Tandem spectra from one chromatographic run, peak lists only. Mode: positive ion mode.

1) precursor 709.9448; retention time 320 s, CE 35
[87.0440,209] | [89.0598,1000] | [97.1243,99] | [118.9097,111] | [118.9641,100] | [121.8557,117] | [133.0863,489] | [177.1127,326] | [221.1387,220] | [228.0650,111] | [260.7619,109] | [333.8978,116] | [480.2677,124] | [496.2731,132] | [552.3321,144] | [608.3956,146] | [664.4573,204]

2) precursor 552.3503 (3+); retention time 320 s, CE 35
[146.3815,188] | [159.2339,187] | [173.4552,830] | [173.4648,1000] | [177.1111,452] | [183.0139,203] | [193.5776,195] | [199.1247,300] | [221.1373,398] | [244.4702,209] | [261.9600,182] | [309.4116,217] | [415.4344,230] | [465.3800,209] | [535.4548,928] | [873.8633,272] | [989.6011,233] | [1266.5498,255]

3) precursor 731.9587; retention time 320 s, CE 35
[87.0442,449] | [89.0598,1000] | [89.8768,123] | [118.1440,131] | [119.1139,125] | [127.0921,118] | [133.0861,678] | [136.8724,116] | [177.1126,341] | [243.1528,143] | [341.2732,147]

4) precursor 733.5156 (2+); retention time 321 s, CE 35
[133.0851,518] | [173.4546,440] | [173.4640,1000] | [177.1109,169] | [195.4252,144] | [221.1376,209] | [224.1138,131] | [227.5056,123] | [362.6497,143] | [657.6705,140] | [663.8619,141] | [725.5034,188] | [741.4525,172] | [977.9070,159] | [996.5866,148] | [1080.1129,165] | [1449.4741,185] | [1467.1632,156]

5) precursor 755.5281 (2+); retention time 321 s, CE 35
[129.4887,257] | [133.0851,1000] | [147.3354,303] | [147.3455,457] | [147.3557,696] | [147.3653,488] | [147.3748,581] | [150.6807,244] | [173.4628,534] | [177.1113,530] | [183.0613,393] | [210.8930,291] | [270.0852,308] | [307.0781,410] | [353.9330,352] | [517.5162,367] | [766.7888,374]

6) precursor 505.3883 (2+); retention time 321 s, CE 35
[103.2174,132] | [133.0852,1000] | [148.8726,139] | [173.0248,139] | [173.4575,344] | [173.4640,152] | [174.0333,146] | [177.1114,568] | [188.2968,140] | [204.4104,165] | [221.1368,214] | [238.1299,159] | [254.4495,179] | [255.6762,192] | [263.0006,153] | [456.2351,196] | [459.2809,220] | [472.6463,179]

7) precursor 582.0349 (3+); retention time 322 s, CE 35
[156.7886,493] | [173.4577,657] | [177.1112,1000] | [186.0176,478] | [196.6494,446] | [263.4269,457] | [263.6417,458] | [282.2786,553] | [333.6633,555] | [334.2160,458] | [377.9546,499] | [537.5326,843] | [546.8564,548] | [575.0836,543]

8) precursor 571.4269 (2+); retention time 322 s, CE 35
[123.9804,80] | [133.0852,605] | [134.0888,94] | [173.4615,1000] | [177.1113,238] | [199.1251,100] | [208.3340,79] | [221.1374,131] | [221.6393,98] | [223.0233,91] | [253.9910,92] | [257.3093,77] | [283.3403,76] | [341.3401,93] | [428.7616,114] | [448.4774,91] | [563.4188,109] | [757.6143,87]

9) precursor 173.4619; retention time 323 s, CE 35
[54.7329,963] | [83.5452,917] | [103.0198,948] | [103.0394,916] | [119.8780,1000] | [134.6945,944]

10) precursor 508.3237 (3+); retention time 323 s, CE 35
[132.9710,187] | [133.0852,1000] | [138.2747,201] | [141.1433,171] | [143.2082,171] | [173.4596,597] | [177.1113,540] | [211.8437,281] | [221.1373,435] | [274.2189,236] | [401.6674,219] | [491.4283,931] | [888.5048,241] | [1117.4886,290] | [1128.9569,284]

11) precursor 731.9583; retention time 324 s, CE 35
[87.0440,494] | [89.0598,1000] | [90.8932,180] | [124.1397,188] | [133.0862,834] | [177.1120,274] | [221.1384,282] | [249.8505,182] | [265.9953,187] | [650.1298,179]

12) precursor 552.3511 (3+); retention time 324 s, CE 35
[145.9680,93] | [173.4535,232] | [173.4630,1000] | [177.1116,216] | [180.8469,77] | [221.1369,142] | [239.1476,122] | [247.6692,102] | [274.2893,85] | [283.1743,108] | [304.8344,104] | [315.0294,98] | [353.6618,117] | [373.2691,101] | [389.4568,110] | [535.4542,434] | [596.5633,114] | [1108.8408,103]

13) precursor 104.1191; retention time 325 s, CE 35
[58.0648,264] | [59.0726,64] | [60.0804,1000]

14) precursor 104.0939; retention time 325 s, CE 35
[58.0648,483] | [59.0726,70] | [60.0804,1000]

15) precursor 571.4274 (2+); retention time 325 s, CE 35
[129.9773,67] | [133.0853,338] | [134.2617,65] | [149.6851,65] | [169.1248,88] | [173.4614,1000] | [177.1113,180] | [207.7571,75] | [239.3140,76] | [316.2180,78] | [327.8083,93] | [354.9834,79] | [376.5777,72] | [427.3903,86] | [488.9336,98] | [532.3438,100] | [650.9243,81] | [975.2782,99]

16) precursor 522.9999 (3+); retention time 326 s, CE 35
[133.0851,1000] | [147.3426,397] | [147.3516,483] | [147.3608,639] | [147.3696,392] | [147.3797,311] | [159.8574,373] | [173.4572,598] | [173.4645,514] | [177.1113,612] | [184.6744,290] | [221.1371,552] | [225.4180,320] | [263.4153,356] | [644.4485,341] | [681.9092,373] | [831.5694,371] | [1390.7792,484]

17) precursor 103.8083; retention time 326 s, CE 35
[58.0648,380] | [59.0726,72] | [60.0804,1000]

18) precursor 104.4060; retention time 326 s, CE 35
[58.0648,258] | [59.0726,45] | [60.0804,1000]

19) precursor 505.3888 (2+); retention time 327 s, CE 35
[127.2965,62] | [133.0853,306] | [136.5974,64] | [156.2997,66] | [170.0257,59] | [173.4534,208] | [173.4619,1000] | [176.4026,63] | [177.1113,185] | [192.2791,69] | [199.1239,80] | [252.8546,79] | [297.7130,76] | [362.2216,159] | [362.7220,88] | [458.4123,94] | [547.3323,91] | [647.2736,106]

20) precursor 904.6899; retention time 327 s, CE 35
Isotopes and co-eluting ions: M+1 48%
[114.9279,456] | [123.9079,519] | [133.0853,992] | [176.1083,893] | [183.1839,682] | [230.8468,746] | [266.2189,967] | [503.9031,1000] | [555.9827,839] | [575.2223,770]

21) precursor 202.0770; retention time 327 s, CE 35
[59.9127,33] | [102.1059,30] | [105.0076,31] | [141.1831,34] | [149.8324,30] | [202.0767,1000]

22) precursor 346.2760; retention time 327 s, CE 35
[75.0256,581] | [93.0362,474] | [117.0724,275] | [304.2289,1000]

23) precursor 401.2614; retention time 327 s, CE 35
[66.8842,566] | [67.0858,562] | [72.0075,608] | [78.0462,637] | [89.0591,1000] | [209.0768,667]

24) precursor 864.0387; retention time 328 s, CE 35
[97.9669,303] | [133.0852,1000] | [177.1115,556] | [178.0951,446] | [192.0499,444] | [205.8648,519] | [257.7260,490] | [261.0574,573] | [356.0634,582] | [649.6761,654] | [720.3608,662]

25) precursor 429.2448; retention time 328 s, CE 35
[65.9279,326] | [72.0804,1000] | [96.8563,287] | [146.0918,345] | [248.2898,340] | [284.1582,432]

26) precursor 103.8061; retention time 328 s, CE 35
[58.0648,430] | [59.0726,73] | [60.0804,1000]

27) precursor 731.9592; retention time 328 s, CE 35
[87.0442,295] | [89.0599,1000] | [106.8709,212] | [121.9377,236] | [130.0117,193] | [133.0856,404] | [177.1121,420] | [337.0913,235] | [411.7171,224] | [433.3366,218] | [519.6259,207] | [677.3694,211]

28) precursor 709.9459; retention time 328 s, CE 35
[87.0440,247] | [89.0599,1000] | [133.0862,631] | [177.1122,266] | [208.1935,137] | [299.3744,144] | [306.7357,149] | [337.7493,162] | [443.4068,165] | [569.5170,156]

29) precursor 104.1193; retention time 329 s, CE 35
[58.0648,310] | [59.0726,67] | [60.0804,1000]

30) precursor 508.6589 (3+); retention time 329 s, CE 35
[133.0851,419] | [148.3528,162] | [148.3695,121] | [153.5643,130] | [163.6896,133] | [170.4301,130] | [173.4595,1000] | [241.5841,162] | [244.2648,140] | [304.1527,160] | [321.8376,168] | [324.5268,159] | [362.2498,165] | [491.4317,398] | [591.3596,189] | [828.1680,161] | [1192.4329,164] | [1332.7190,159]

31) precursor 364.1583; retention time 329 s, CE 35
[208.1051,67] | [258.8737,44] | [277.0558,43] | [308.8130,51] | [316.2991,50] | [364.1583,1000]

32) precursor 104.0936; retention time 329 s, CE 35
[58.0648,291] | [59.0726,61] | [60.0804,1000]

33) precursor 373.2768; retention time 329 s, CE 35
[62.3663,98] | [62.5772,97] | [67.6390,95] | [69.5392,85] | [90.1871,83] | [95.1534,87] | [100.2300,106] | [132.0243,89] | [173.4587,1000] | [191.4216,111] | [204.3276,92]

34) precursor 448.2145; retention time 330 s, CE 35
[66.1598,70] | [75.3353,72] | [87.2261,64] | [104.8403,63] | [115.1580,76] | [144.6616,63] | [147.3381,93] | [147.3467,85] | [147.3585,119] | [147.3677,101] | [173.4601,166] | [180.1543,60] | [206.3305,61] | [274.3836,76] | [310.4995,78] | [448.2155,1000]

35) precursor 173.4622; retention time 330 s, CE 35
[78.9116,1000] | [85.8872,985] | [92.0620,885] | [129.1297,852]

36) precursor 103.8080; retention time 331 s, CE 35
[58.0648,261] | [59.0726,54] | [60.0804,1000]

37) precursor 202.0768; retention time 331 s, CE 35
[54.9524,30] | [69.9860,32] | [115.8461,31] | [202.0769,1000]

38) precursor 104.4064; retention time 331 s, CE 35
[58.0648,247] | [59.0726,58] | [60.0804,1000]

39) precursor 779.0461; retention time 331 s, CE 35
[89.0593,664] | [94.9618,461] | [173.2105,724] | [368.1842,904] | [472.8892,825] | [490.2527,829] | [629.0290,1000]

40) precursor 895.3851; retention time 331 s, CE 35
[100.0423,506] | [100.0468,520] | [109.9262,575] | [246.8763,1000] | [473.3096,926] | [569.6212,994] | [619.6793,946]

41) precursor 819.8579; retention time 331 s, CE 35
[89.0592,1000] | [90.9305,253] | [93.1001,251] | [96.1345,314] | [116.0866,349] | [127.1003,386] | [133.0852,780] | [149.9140,523] | [162.1316,419] | [177.1114,584] | [189.9741,450] | [197.1502,460] | [221.1371,560] | [377.0217,577] | [447.5115,524] | [703.8491,637]

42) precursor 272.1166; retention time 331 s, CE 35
[68.0823,821] | [68.9385,938] | [86.0294,819] | [120.0893,1000] | [177.2228,958]

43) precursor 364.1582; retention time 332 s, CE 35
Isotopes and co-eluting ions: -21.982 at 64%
[84.8974,32] | [115.8544,43] | [120.0803,51] | [188.9477,32] | [193.9850,35] | [208.1049,49] | [255.8348,38] | [292.0780,34] | [305.7270,46] | [313.3539,43] | [319.1378,60] | [325.1470,38] | [359.4299,32] | [364.1583,1000]

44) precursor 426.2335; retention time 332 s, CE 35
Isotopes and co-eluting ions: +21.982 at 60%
[70.0647,1000] | [103.0933,124] | [122.0144,129] | [224.2569,146] | [268.1278,141] | [296.1236,563] | [341.8933,135] | [377.1740,169] | [381.2137,274] | [384.6565,138]

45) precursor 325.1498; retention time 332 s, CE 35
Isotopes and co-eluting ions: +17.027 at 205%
[69.0309,241] | [70.0647,1000] | [81.9331,281] | [241.9509,240] | [256.0635,269] | [256.1692,241] | [271.0236,267] | [310.2468,282]

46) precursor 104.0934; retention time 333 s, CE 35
[58.0648,241] | [59.0726,66] | [60.0804,1000]

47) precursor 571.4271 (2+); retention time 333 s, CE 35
[133.0851,628] | [173.4616,1000] | [176.6137,108] | [177.1109,197] | [221.1368,160] | [242.6613,108] | [256.7600,115] | [333.5727,116] | [402.3557,105] | [428.7647,103] | [563.4113,141] | [693.2132,122] | [707.4487,105] | [815.8237,122] | [874.0298,116] | [892.6327,120] | [924.9304,120] | [1004.3330,115]

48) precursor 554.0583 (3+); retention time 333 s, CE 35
[150.1037,73] | [155.6105,75] | [172.7292,80] | [173.4545,283] | [173.4636,1000] | [177.1112,125] | [178.1922,84] | [210.4044,91] | [212.8911,83] | [221.1371,110] | [221.5357,80] | [221.8694,97] | [258.6685,82] | [267.2228,101] | [371.0996,125] | [566.5899,95] | [586.2599,109] | [727.8038,124]

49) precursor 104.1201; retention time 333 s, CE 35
[58.0648,405] | [59.0726,78] | [60.0804,1000]

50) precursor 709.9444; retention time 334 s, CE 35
[87.0441,243] | [89.0598,1000] | [110.9966,106] | [133.0863,879] | [136.9532,111] | [177.1119,223] | [221.1389,237] | [314.7314,128] | [495.3604,108] | [538.2534,109] | [551.4699,98] | [586.4780,107]

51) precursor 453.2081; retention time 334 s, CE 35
[191.9055,917] | [209.0632,869] | [233.0049,1000] | [338.7023,992] | [453.2068,846]

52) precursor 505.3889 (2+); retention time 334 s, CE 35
[133.0853,1000] | [173.4595,265] | [177.1114,457] | [178.6179,151] | [209.1169,147] | [221.1380,602] | [230.8864,161] | [362.2209,374] | [368.4156,176] | [410.9518,179] | [445.2237,172] | [496.8732,219] | [518.8651,204] | [591.3569,220] | [671.1198,173] | [903.5482,202] | [946.3514,204] | [1008.7205,213]

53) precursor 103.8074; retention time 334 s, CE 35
[58.0648,397] | [59.0726,74] | [60.0804,1000]

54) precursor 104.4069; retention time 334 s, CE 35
[58.0648,218] | [59.0726,52] | [60.0804,1000]

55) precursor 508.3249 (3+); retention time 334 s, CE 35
[133.0853,789] | [145.0525,229] | [149.2708,165] | [156.7273,222] | [173.4561,546] | [173.4648,479] | [177.1110,646] | [197.6860,196] | [199.1246,309] | [221.1375,334] | [235.2325,248] | [240.3731,243] | [281.9021,277] | [491.4301,1000] | [639.2327,283] | [799.3298,298] | [877.8254,275] | [911.9235,347]

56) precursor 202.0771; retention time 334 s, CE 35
[52.3847,28] | [55.7850,40] | [61.1111,29] | [65.0351,30] | [67.7871,31] | [88.2150,27] | [110.6620,33] | [132.1080,33] | [139.3670,28] | [147.3438,38] | [147.3548,56] | [147.3639,50] | [147.3740,33] | [173.4616,73] | [189.6055,36] | [202.0768,1000]

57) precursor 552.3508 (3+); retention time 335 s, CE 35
[171.6176,223] | [173.4566,320] | [173.4640,407] | [177.0583,267] | [177.1113,665] | [182.9828,218] | [192.7319,224] | [209.0524,222] | [221.1372,366] | [244.2360,239] | [284.4569,234] | [535.4557,1000] | [730.1547,327]

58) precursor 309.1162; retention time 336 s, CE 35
[59.0490,166] | [68.8962,78] | [112.8494,80] | [124.0193,85] | [217.8796,115] | [309.1159,1000]

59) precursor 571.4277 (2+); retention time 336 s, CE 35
[115.8792,112] | [126.8262,133] | [129.6330,106] | [133.0852,1000] | [138.6420,131] | [141.9766,128] | [173.4554,275] | [173.4640,354] | [177.1112,598] | [215.4335,154] | [219.9750,148] | [221.1374,159] | [279.3303,146] | [323.3242,148] | [337.9587,218] | [338.3528,165] | [390.8947,213] | [527.5933,152]

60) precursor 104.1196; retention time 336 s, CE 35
[58.0648,224] | [59.0727,56] | [60.0804,1000]

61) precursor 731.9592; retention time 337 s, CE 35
[87.0441,266] | [89.0599,1000] | [133.0863,847] | [177.1129,465] | [182.1688,155] | [228.2867,171] | [258.3257,184] | [290.0818,175] | [700.5707,175]

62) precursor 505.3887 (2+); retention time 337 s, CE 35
[133.0852,1000] | [144.8381,161] | [173.4571,867] | [173.4677,303] | [176.1819,158] | [177.1115,636] | [221.1378,365] | [320.3116,152] | [327.4381,160] | [344.9449,180] | [362.2217,573] | [403.6856,156] | [520.3324,176] | [591.3545,270] | [652.4129,194] | [717.3060,181] | [747.9464,171] | [860.2751,191]

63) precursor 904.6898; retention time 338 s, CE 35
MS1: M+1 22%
[102.9571,343] | [133.0853,1000] | [138.9179,362] | [144.0478,472] | [146.0048,463] | [148.1936,450] | [160.8854,384] | [165.0857,466] | [169.8781,438] | [194.8794,477] | [245.0369,477] | [292.9537,470] | [888.6599,568]

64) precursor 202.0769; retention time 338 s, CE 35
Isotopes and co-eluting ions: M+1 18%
[71.0750,31] | [102.0908,49] | [200.0239,29] | [202.0768,1000]

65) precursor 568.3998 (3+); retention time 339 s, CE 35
[139.4415,298] | [173.4567,737] | [173.4647,801] | [177.1112,613] | [187.0675,384] | [199.1245,416] | [225.2706,397] | [288.1143,448] | [304.6665,384] | [313.7809,409] | [551.4499,1000] | [588.2314,513] | [795.0710,444] | [1037.9120,564] | [1049.0189,478] | [1332.6898,499]

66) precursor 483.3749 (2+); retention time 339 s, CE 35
[133.0851,1000] | [147.3416,266] | [147.3516,490] | [147.3605,418] | [147.3696,450] | [147.3798,297] | [157.5261,249] | [173.4600,653] | [177.1109,485] | [177.7045,249] | [193.8898,286] | [255.4070,274] | [283.1742,336] | [284.1777,632] | [340.2094,365] | [471.2290,372] | [611.3290,288] | [622.3124,311]

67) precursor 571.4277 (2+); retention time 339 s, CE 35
[131.0694,145] | [133.0852,1000] | [133.0898,157] | [134.0887,185] | [173.4606,650] | [177.1113,526] | [189.7004,136] | [190.3832,151] | [190.4393,156] | [199.1244,170] | [221.1373,239] | [230.1950,143] | [235.7417,157] | [403.9803,152] | [428.7620,175] | [522.1357,163] | [603.1974,166] | [861.6672,205]

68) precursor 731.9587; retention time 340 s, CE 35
[87.0443,293] | [88.8984,90] | [89.0598,1000] | [133.0863,566] | [177.1126,287] | [221.1382,135] | [285.8498,104] | [353.2184,125] | [471.6727,116] | [515.7700,104] | [584.8579,106] | [615.3790,120]

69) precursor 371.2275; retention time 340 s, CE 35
[61.0486,584] | [70.0648,677] | [89.0592,1000] | [106.9436,621]

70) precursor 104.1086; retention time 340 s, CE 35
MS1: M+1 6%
[58.0648,147] | [59.0727,36] | [60.0805,516] | [104.1065,1000]

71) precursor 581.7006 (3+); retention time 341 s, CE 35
[147.3400,658] | [147.3475,544] | [147.3571,1000] | [147.3643,577] | [147.3740,762] | [147.3817,603] | [173.4631,555] | [177.1113,716] | [221.1378,919] | [282.2794,580] | [384.9299,582] | [537.5351,482] | [680.8023,547] | [694.4495,474] | [778.7846,578] | [1032.3290,561] | [1314.4230,500] | [1737.1958,490]

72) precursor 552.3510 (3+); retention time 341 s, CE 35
[140.2773,226] | [140.8179,189] | [168.0740,187] | [169.5665,208] | [172.4704,204] | [173.4595,592] | [181.3230,194] | [196.7718,273] | [199.1241,361] | [209.4306,212] | [222.3353,262] | [251.5102,237] | [303.3969,216] | [335.4836,293] | [456.3298,291] | [496.1449,275] | [535.4561,1000] | [1468.6969,269]

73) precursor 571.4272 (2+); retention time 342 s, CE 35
[133.0852,1000] | [160.8709,111] | [173.4577,507] | [177.1115,351] | [199.6262,131] | [219.3615,119] | [221.1373,348] | [263.5124,137] | [264.5014,136] | [300.8604,120] | [318.2023,128] | [338.9022,118] | [339.8324,127] | [374.2965,118] | [563.4172,226] | [563.9178,150] | [666.2825,121] | [935.9969,132]

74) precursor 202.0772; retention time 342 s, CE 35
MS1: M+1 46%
[54.0797,36] | [68.9588,25] | [68.9906,28] | [87.9650,27] | [106.8837,30] | [174.2112,30] | [202.0767,1000]

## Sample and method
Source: Homo sapiens
Instrument: Obitrap ID-X Tribrid
Time: 2-10 days (fresh, pre-placement)
Decomposition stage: Fresh
Method: HILIC, positive ESI, metabolomics
Material: tibial bone
Clinical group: deceased body donor
Dataset: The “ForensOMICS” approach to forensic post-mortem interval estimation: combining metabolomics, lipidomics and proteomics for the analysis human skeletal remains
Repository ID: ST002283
